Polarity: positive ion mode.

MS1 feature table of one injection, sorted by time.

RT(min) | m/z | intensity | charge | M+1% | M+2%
16.11 | 583.414 | 5.4e1 | - | - | -
16.11 | 520.483 | 4.0e1 | - | - | -
16.11 | 657.593 | 3.6e1 | - | - | -
16.11 | 756.547 | 3.0e1 | - | - | -
16.11 | 782.566 | 2.9e1 | - | - | -
16.11 | 616.394 | 2.7e1 | - | - | -
16.11 | 654.581 | 2.6e1 | - | - | -
16.11 | 584.617 | 2.4e1 | - | - | -
16.11 | 243.881 | 2.2e1 | - | - | -
16.12 | 550.533 | 6.9e1 | - | - | -
16.12 | 650.660 | 6.3e1 | - | - | -
16.12 | 623.617 | 4.6e1 | - | - | -
16.12 | 603.560 | 3.9e1 | - | - | -
16.12 | 706.709 | 3.0e1 | - | - | -
16.12 | 677.657 | 2.9e1 | - | - | -
16.12 | 506.475 | 2.4e1 | - | - | -
16.12 | 215.127 | 2.3e1 | - | - | -
16.12 | 598.521 | 2.3e1 | - | - | -
16.12 | 713.672 | 2.3e1 | - | - | -
16.13 | 680.696 | 3.7e1 | - | - | -
16.13 | 575.519 | 3.4e1 | - | - | -
16.13 | 730.718 | 3.1e1 | - | - | -
16.13 | 716.703 | 3.1e1 | - | - | -
16.13 | 523.492 | 2.8e1 | - | - | -
16.13 | 590.561 | 7.6e1 | - | - | -
16.13 | 664.665 | 4.8e1 | - | - | -
16.13 | 526.534 | 4.1e1 | - | - | -
16.13 | 577.540 | 3.8e1 | - | - | -
16.13 | 589.541 | 3.7e1 | - | - | -
16.13 | 508.482 | 3.5e1 | - | - | -
16.13 | 709.456 | 3.4e1 | - | - | -
16.14 | 606.593 | 9.2e1 | - | - | -
16.14 | 588.542 | 5.8e1 | - | - | -
16.14 | 524.519 | 5.4e1 | - | - | -
16.14 | 633.610 | 4.6e1 | - | - | -
16.14 | 619.582 | 4.0e1 | - | - | -
16.14 | 625.628 | 3.7e1 | - | - | -
16.14 | 606.381 | 3.6e1 | 2 | 60 | -
16.14 | 563.527 | 3.3e1 | - | - | -
16.14 | 586.540 | 3.3e1 | - | - | -
16.14 | 413.260 | 3.3e1 | - | - | -
16.14 | 383.267 | 3.3e1 | - | - | -
16.15 | 593.579 | 5.4e1 | - | - | -
16.15 | 686.646 | 3.8e1 | - | - | -
16.15 | 569.584 | 3.8e1 | - | - | -
16.15 | 413.269 | 3.8e1 | - | - | -
16.15 | 651.646 | 3.6e1 | - | - | -
16.15 | 702.682 | 3.3e1 | - | - | -
16.15 | 229.143 | 2.6e1 | - | - | -
16.16 | 636.637 | 7.6e1 | - | - | -
16.16 | 617.574 | 4.3e1 | - | - | -
16.16 | 744.712 | 2.1e1 | - | - | -
16.17 | 600.409 | 7.3e1 | - | - | -
16.17 | 250.181 | 6.7e1 | - | - | -
16.17 | 630.596 | 6.4e1 | - | - | -
16.17 | 600.545 | 3.5e1 | - | - | -
16.17 | 700.646 | 3.4e1 | - | - | -
16.17 | 704.697 | 3.2e1 | - | - | -
16.17 | 742.725 | 2.9e1 | - | - | -
16.17 | 284.185 | 2.8e1 | - | - | -
16.17 | 228.194 | 2.7e1 | - | - | -
16.17 | 728.695 | 2.3e1 | - | - | -
16.17 | 315.189 | 2.2e1 | - | - | -
16.17 | 212.202 | 2.1e1 | - | - | -
16.18 | 599.408 | 8.5e1 | - | - | -
16.18 | 582.592 | 7.3e1 | - | - | -
16.18 | 554.562 | 7.3e1 | - | - | -
16.18 | 610.626 | 5.6e1 | - | - | -
16.18 | 638.654 | 5.5e1 | - | - | -
16.18 | 674.656 | 5.0e1 | - | - | -
16.18 | 584.386 | 5.0e1 | - | - | -
16.18 | 615.406 | 4.5e1 | - | - | -
16.18 | 553.551 | 4.3e1 | - | - | -
16.18 | 560.519 | 4.0e1 | - | - | -
16.18 | 441.302 | 3.7e1 | - | - | -
16.18 | 556.576 | 3.5e1 | - | - | -
16.18 | 226.955 | 3.3e1 | - | - | -
16.18 | 365.114 | 2.2e1 | - | - | -
16.18 | 514.533 | 2.1e1 | - | - | -
16.19 | 524.511 | 5.4e1 | - | - | -
16.19 | 268.227 | 4.9e1 | - | - | -
16.19 | 567.561 | 4.4e1 | - | - | -
16.19 | 553.543 | 3.8e1 | - | - | -
16.19 | 671.627 | 2.7e1 | - | - | -
16.19 | 659.626 | 3.4e1 | - | - | -
16.19 | 539.537 | 3.3e1 | - | - | -
16.19 | 587.516 | 2.9e1 | - | - | -
16.19 | 687.652 | 2.9e1 | - | - | -
16.19 | 535.495 | 2.6e1 | - | - | -
16.19 | 627.567 | 2.5e1 | - | - | -
16.20 | 568.577 | 8.0e1 | - | - | -
16.20 | 688.669 | 5.3e1 | - | - | -
16.20 | 652.664 | 5.2e1 | - | - | -
16.20 | 588.550 | 4.8e1 | - | - | -
16.20 | 496.479 | 2.9e1 | - | - | -
16.20 | 506.468 | 2.5e1 | - | - | -
16.20 | 655.580 | 2.4e1 | - | - | -
16.20 | 602.420 | 2.1e1 | - | - | -
16.21 | 618.593 | 7.0e1 | - | - | -
16.21 | 648.639 | 6.5e1 | - | - | -
16.21 | 562.528 | 5.4e1 | - | - | -
16.21 | 690.681 | 4.6e1 | - | - | -
16.21 | 647.628 | 4.4e1 | - | - | -
16.21 | 673.640 | 4.2e1 | - | - | -
16.21 | 692.693 | 4.1e1 | - | - | -
16.21 | 562.366 | 3.9e1 | - | - | -
16.21 | 625.644 | 3.0e1 | - | - | -
16.21 | 640.563 | 2.4e1 | - | - | -
16.22 | 581.571 | 4.7e1 | - | - | -
16.22 | 605.582 | 4.1e1 | - | - | -
16.22 | 811.493 | 3.2e1 | - | - | -
16.22 | 670.625 | 3.2e1 | - | - | -
16.22 | 529.385 | 2.5e1 | - | - | -
16.23 | 538.527 | 6.3e1 | - | - | -
16.23 | 645.601 | 4.2e1 | - | - | -
16.23 | 631.594 | 4.0e1 | - | - | -
16.23 | 586.528 | 3.6e1 | - | - | -
16.23 | 546.495 | 3.1e1 | - | - | -
16.24 | 594.594 | 9.4e1 | - | - | -
16.24 | 540.346 | 5.6e1 | - | - | -
16.24 | 732.729 | 2.9e1 | - | - | -
16.24 | 158.968 | 2.3e1 | - | - | -
16.24 | 620.604 | 8.2e1 | 1 | 58 | -
16.24 | 576.548 | 6.8e1 | - | - | -
16.24 | 676.668 | 5.7e1 | - | - | -
16.24 | 630.587 | 4.6e1 | - | - | -
16.24 | 704.689 | 4.2e1 | - | - | -
16.24 | 716.693 | 4.1e1 | - | - | -
16.24 | 577.540 | 4.1e1 | - | - | -
16.24 | 338.341 | 3.6e1 | - | - | -
16.24 | 667.682 | 3.4e1 | - | - | -
16.24 | 558.497 | 2.4e1 | - | - | -
16.25 | 633.150 | 8.3e1 | - | - | -
16.25 | 618.590 | 7.7e1 | - | - | -
16.25 | 662.653 | 6.6e1 | 1 | 59 | -
16.25 | 624.629 | 5.5e1 | - | - | -
16.25 | 510.494 | 4.2e1 | - | - | -
16.25 | 583.599 | 3.8e1 | - | - | -
16.25 | 668.621 | 3.2e1 | - | - | -
16.25 | 629.578 | 2.6e1 | - | - | -
16.25 | 482.464 | 2.4e1 | - | - | -
16.25 | 570.493 | 2.2e1 | - | - | -
16.26 | 608.608 | 8.8e1 | - | - | -
16.26 | 566.566 | 8.6e1 | - | - | -
16.26 | 622.626 | 7.5e1 | - | - | -
16.26 | 686.658 | 4.1e1 | - | - | -
16.26 | 526.538 | 3.7e1 | - | - | -
16.26 | 589.543 | 3.3e1 | - | - | -
16.26 | 651.651 | 2.9e1 | - | - | -
16.26 | 532.478 | 2.8e1 | - | - | -
16.26 | 715.685 | 2.4e1 | - | - | -
16.26 | 158.963 | 2.3e1 | - | - | -
16.27 | 646.628 | 6.9e1 | - | - | -
16.27 | 602.570 | 5.9e1 | - | - | -
16.27 | 678.678 | 5.6e1 | - | - | -
16.27 | 647.617 | 4.6e1 | - | - | -
16.27 | 575.522 | 4.1e1 | - | - | -
16.27 | 215.127 | 2.7e1 | - | - | -
16.27 | 1013.703 | 2.6e1 | - | - | -
16.27 | 427.296 | 2.2e1 | - | - | -
16.28 | 578.558 | 8.3e1 | - | - | -
16.28 | 632.614 | 6.7e1 | - | - | -
16.28 | 550.535 | 6.2e1 | - | - | -
16.28 | 518.337 | 5.0e1 | 2 | 73 | -
16.28 | 659.621 | 4.6e1 | - | - | -
16.28 | 549.515 | 3.1e1 | - | - | -
16.28 | 1013.687 | 2.9e1 | - | - | -
16.28 | 696.632 | 2.1e1 | - | - | -
16.29 | 650.652 | 6.7e1 | - | - | -
16.29 | 635.624 | 5.9e1 | - | - | -
16.29 | 579.561 | 5.3e1 | - | - | -
16.29 | 607.592 | 4.6e1 | - | - | -
16.29 | 520.481 | 2.6e1 | - | - | -
16.29 | 265.966 | 2.5e1 | - | - | -
16.29 | 559.493 | 2.3e1 | - | - | -
16.29 | 504.452 | 2.1e1 | - | - | -
16.30 | 652.654 | 5.2e1 | - | - | -
16.30 | 574.531 | 4.8e1 | - | - | -
16.30 | 672.635 | 4.1e1 | - | - | -
16.30 | 718.716 | 3.7e1 | - | - | -
16.30 | 512.517 | 3.5e1 | 1 | 49 | -
16.30 | 184.986 | 3.4e1 | - | - | -
16.30 | 539.539 | 3.3e1 | - | - | -
16.30 | 627.547 | 2.6e1 | - | - | -
16.30 | 535.488 | 2.5e1 | - | - | -
16.30 | 485.346 | 2.5e1 | - | - | -
16.30 | 140.995 | 2.3e1 | - | - | -
16.30 | 496.324 | 6.0e1 | - | - | -
16.30 | 970.669 | 2.7e1 | - | - | -
16.30 | 626.655 | 2.7e1 | - | - | -
16.31 | 144.985 | 6.7e1 | - | - | -
16.31 | 614.563 | 4.7e1 | - | - | -
16.31 | 537.510 | 3.4e1 | - | - | -
16.31 | 667.451 | 2.6e1 | - | - | -
16.32 | 566.561 | 7.8e1 | - | - | -
16.32 | 578.567 | 7.6e1 | - | - | -
16.32 | 630.595 | 6.0e1 | - | - | -
16.32 | 595.595 | 5.7e1 | - | - | -
16.33 | 925.637 | 8.9e1 | - | - | -
16.33 | 648.639 | 6.5e1 | 1 | 63 | -
16.33 | 554.557 | 6.2e1 | - | - | -
16.33 | 638.647 | 6.0e1 | - | - | -
16.33 | 652.671 | 5.0e1 | 1 | 57 | -
16.33 | 609.611 | 4.8e1 | - | - | -
16.33 | 553.543 | 4.5e1 | - | - | -
16.33 | 522.499 | 4.1e1 | - | - | -
16.33 | 534.490 | 3.6e1 | - | - | -
16.33 | 659.613 | 3.5e1 | - | - | -
16.33 | 570.594 | 3.2e1 | - | - | -
16.33 | 597.617 | 3.2e1 | - | - | -
16.33 | 611.637 | 3.1e1 | - | - | -
16.33 | 229.139 | 3.0e1 | - | - | -
16.33 | 525.520 | 2.6e1 | - | - | -
16.34 | 474.307 | 3.9e1 | 2 | 60 | -
16.34 | 441.306 | 3.8e1 | - | - | -
16.34 | 706.700 | 3.6e1 | - | - | -
16.34 | 656.596 | 2.8e1 | - | - | -
16.34 | 703.691 | 2.4e1 | - | - | -
16.34 | 541.550 | 2.2e1 | - | - | -
16.34 | 143.957 | 2.1e1 | - | - | -
16.35 | 644.609 | 5.9e1 | 1 | 59 | -
16.35 | 591.562 | 4.7e1 | - | - | -
16.35 | 588.543 | 4.5e1 | - | - | -
16.35 | 692.702 | 4.5e1 | - | - | -
16.35 | 675.654 | 2.9e1 | - | - | -
16.35 | 714.676 | 2.7e1 | - | - | -
16.35 | 561.515 | 2.5e1 | - | - | -
16.35 | 604.577 | 7.7e1 | - | - | -
16.35 | 658.625 | 4.9e1 | - | - | -
16.35 | 452.295 | 3.4e1 | - | - | -
16.35 | 551.524 | 3.4e1 | - | - | -
16.35 | 510.503 | 3.3e1 | - | - | -
16.35 | 876.661 | 3.1e1 | - | - | -
16.35 | 631.578 | 3.0e1 | - | - | -
16.36 | 881.613 | 9.4e1 | - | - | -
16.36 | 658.617 | 5.1e1 | - | - | -
16.36 | 700.656 | 3.1e1 | - | - | -
16.36 | 639.653 | 3.0e1 | - | - | -
16.36 | 712.683 | 2.4e1 | - | - | -
16.37 | 650.648 | 6.9e1 | - | - | -
16.37 | 636.626 | 6.2e1 | - | - | -
16.37 | 605.569 | 5.0e1 | - | - | -
16.37 | 649.630 | 4.6e1 | - | - | -
16.37 | 637.642 | 4.5e1 | - | - | -
16.37 | 677.676 | 3.6e1 | - | - | -
16.37 | 534.498 | 3.5e1 | - | - | -
16.37 | 612.646 | 3.1e1 | - | - | -
16.37 | 587.521 | 2.4e1 | - | - | -
16.38 | 566.569 | 7.2e1 | - | - | -
16.38 | 662.645 | 6.1e1 | - | - | -
16.38 | 596.600 | 5.4e1 | - | - | -
16.38 | 581.572 | 5.3e1 | - | - | -
16.38 | 602.563 | 5.2e1 | - | - | -
16.38 | 688.665 | 5.1e1 | - | - | -
16.38 | 413.272 | 4.2e1 | - | - | -
16.38 | 146.981 | 4.1e1 | - | - | -
16.38 | 639.212 | 2.9e1 | - | - | -
16.38 | 734.728 | 2.8e1 | - | - | -
16.39 | 536.515 | 5.4e1 | - | - | -
16.39 | 621.608 | 5.1e1 | - | - | -
16.39 | 690.664 | 4.3e1 | - | - | -
16.39 | 615.559 | 3.7e1 | - | - | -
16.39 | 603.566 | 3.6e1 | - | - | -
16.39 | 638.210 | 3.5e1 | - | - | -
16.39 | 728.708 | 2.3e1 | - | - | -
16.39 | 730.713 | 2.2e1 | - | - | -
16.40 | 552.548 | 7.5e1 | - | - | -
16.40 | 611.184 | 7.4e1 | - | - | -
16.40 | 550.527 | 6.7e1 | - | - | -
16.40 | 646.620 | 6.5e1 | - | - | -
16.40 | 616.572 | 5.8e1 | - | - | -
16.40 | 524.516 | 4.7e1 | - | - | -
16.40 | 832.635 | 4.2e1 | 1 | 73 | -
16.40 | 684.644 | 3.1e1 | - | - | -
16.40 | 561.510 | 2.8e1 | - | - | -
16.40 | 523.494 | 2.7e1 | - | - | -
16.40 | 699.650 | 2.5e1 | - | - | -
16.41 | 590.561 | 6.8e1 | - | - | -
16.41 | 612.184 | 5.1e1 | - | - | -
16.41 | 565.545 | 5.0e1 | - | - | -
16.41 | 722.395 | 4.5e1 | - | - | -
16.41 | 635.630 | 4.4e1 | - | - | -
16.41 | 611.618 | 2.9e1 | - | - | -
16.41 | 598.522 | 2.4e1 | - | - | -
16.41 | 643.293 | 8.7e1 | - | - | -
16.41 | 144.983 | 7.5e1 | - | - | -
16.41 | 567.559 | 4.7e1 | - | - | -
16.41 | 651.657 | 4.1e1 | - | - | -
16.41 | 603.553 | 3.5e1 | - | - | -
16.41 | 573.509 | 3.0e1 | - | - | -
16.41 | 621.420 | 3.0e1 | - | - | -
16.41 | 613.540 | 2.3e1 | - | - | -
16.42 | 652.660 | 5.7e1 | - | - | -
16.42 | 642.600 | 3.7e1 | - | - | -
16.42 | 577.545 | 3.5e1 | - | - | -
16.42 | 665.661 | 3.1e1 | - | - | -
16.42 | 555.564 | 2.6e1 | - | - | -
16.43 | 636.641 | 7.6e1 | - | - | -
16.43 | 602.557 | 5.8e1 | - | - | -
16.43 | 607.591 | 5.1e1 | - | - | -
16.43 | 647.619 | 4.9e1 | - | - | -
16.43 | 638.660 | 4.7e1 | - | - | -
16.43 | 663.661 | 4.2e1 | - | - | -
16.43 | 628.573 | 4.1e1 | - | - | -
16.43 | 708.725 | 3.9e1 | - | - | -
16.43 | 265.966 | 3.8e1 | - | - | -
16.43 | 690.682 | 3.7e1 | - | - | -
16.43 | 555.569 | 3.2e1 | - | - | -
16.43 | 675.645 | 3.2e1 | - | - | -
16.43 | 625.201 | 2.2e1 | - | - | -
16.44 | 623.626 | 4.6e1 | - | - | -
16.44 | 413.266 | 4.4e1 | - | - | -
16.44 | 273.165 | 3.9e1 | - | - | -
16.44 | 625.632 | 3.6e1 | - | - | -
16.44 | 600.548 | 3.5e1 | - | - | -
16.45 | 651.648 | 5.4e1 | - | - | -
16.45 | 788.615 | 4.7e1 | - | - | -
16.45 | 615.550 | 3.4e1 | - | - | -
16.45 | 686.655 | 3.3e1 | - | - | -
16.45 | 539.531 | 3.2e1 | - | - | -
16.45 | 720.708 | 3.1e1 | - | - | -
16.46 | 650.658 | 6.0e1 | - | - | -
16.46 | 660.635 | 5.8e1 | 1 | 67 | -
16.46 | 609.602 | 5.1e1 | - | - | -
16.46 | 676.672 | 5.0e1 | - | - | -
16.46 | 682.653 | 4.1e1 | - | - | -
16.46 | 265.962 | 3.6e1 | - | - | -
16.46 | 702.688 | 3.4e1 | - | - | -
16.46 | 684.625 | 3.1e1 | - | - | -
16.46 | 594.590 | 8.3e1 | - | - | -
16.46 | 678.677 | 5.2e1 | - | - | -
16.46 | 427.303 | 2.8e1 | - | - | -
16.46 | 706.712 | 2.8e1 | - | - | -
16.46 | 693.628 | 2.4e1 | - | - | -
16.46 | 184.986 | 2.3e1 | - | - | -
16.47 | 662.657 | 5.9e1 | - | - | -
16.47 | 808.563 | 5.3e1 | 1 | 50 | -
16.47 | 641.584 | 3.5e1 | - | - | -
16.47 | 577.551 | 3.0e1 | - | - | -
16.47 | 520.474 | 2.9e1 | - | - | -
16.47 | 525.514 | 2.6e1 | - | - | -
16.47 | 498.505 | 2.4e1 | - | - | -
16.48 | 564.541 | 6.8e1 | - | - | -
16.48 | 644.600 | 5.6e1 | - | - | -
16.48 | 601.531 | 3.7e1 | - | - | -
16.48 | 656.615 | 3.4e1 | - | - | -
16.48 | 570.589 | 3.1e1 | - | - | -
16.49 | 606.597 | 9.2e1 | - | - | -
16.49 | 630.593 | 6.0e1 | - | - | -
16.49 | 953.574 | 5.2e1 | 1 | 53 | -
16.49 | 591.561 | 5.0e1 | - | - | -
16.49 | 686.647 | 4.6e1 | - | - | -
16.49 | 696.643 | 3.4e1 | - | - | -
16.49 | 701.549 | 2.4e1 | - | - | -
16.50 | 704.685 | 4.3e1 | - | - | -
16.50 | 629.569 | 4.3e1 | - | - | -
16.50 | 721.711 | 2.3e1 | - | - | -
16.51 | 593.573 | 5.4e1 | - | - | -
16.51 | 441.310 | 3.5e1 | - | - | -
16.52 | 538.533 | 5.9e1 | 1 | 41 | -
16.52 | 631.590 | 4.1e1 | - | - | -
16.52 | 158.963 | 3.2e1 | - | - | -
16.52 | 734.717 | 3.2e1 | - | - | -
16.52 | 724.684 | 2.4e1 | - | - | -
16.52 | 605.565 | 4.9e1 | - | - | -
16.52 | 649.641 | 4.1e1 | - | - | -
16.52 | 510.502 | 4.1e1 | - | - | -
16.52 | 718.698 | 3.4e1 | - | - | -
16.52 | 575.530 | 3.2e1 | - | - | -
16.52 | 496.491 | 2.7e1 | - | - | -
16.52 | 712.672 | 2.7e1 | - | - | -
16.53 | 614.561 | 4.8e1 | - | - | -
16.53 | 562.523 | 4.7e1 | - | - | -
16.53 | 534.492 | 3.8e1 | - | - | -
16.53 | 526.527 | 3.6e1 | - | - | -
16.53 | 635.632 | 3.5e1 | - | - | -
16.53 | 510.492 | 2.8e1 | - | - | -
16.53 | 572.516 | 2.3e1 | - | - | -
16.54 | 612.523 | 6.5e1 | - | - | -
16.54 | 664.663 | 5.8e1 | - | - | -
16.54 | 595.592 | 5.2e1 | - | - | -
16.54 | 619.593 | 4.4e1 | - | - | -
16.54 | 588.536 | 4.1e1 | - | - | -
16.54 | 642.588 | 4.1e1 | - | - | -
16.54 | 556.578 | 3.3e1 | - | - | -
16.54 | 629.585 | 3.0e1 | - | - | -
16.54 | 639.652 | 3.0e1 | - | - | -
16.54 | 619.453 | 2.6e1 | - | - | -
16.55 | 620.611 | 7.9e1 | - | - | -
16.55 | 609.622 | 4.7e1 | - | - | -
16.55 | 226.955 | 4.5e1 | - | - | -
16.55 | 413.274 | 4.2e1 | - | - | -
16.55 | 618.458 | 3.6e1 | - | - | -
16.55 | 512.512 | 3.5e1 | - | - | -
16.55 | 673.644 | 3.1e1 | - | - | -
16.55 | 615.549 | 2.9e1 | - | - | -
16.55 | 587.536 | 2.6e1 | - | - | -
16.55 | 535.494 | 2.4e1 | - | - | -
16.56 | 636.632 | 7.7e1 | - | - | -
16.56 | 676.660 | 6.1e1 | - | - | -
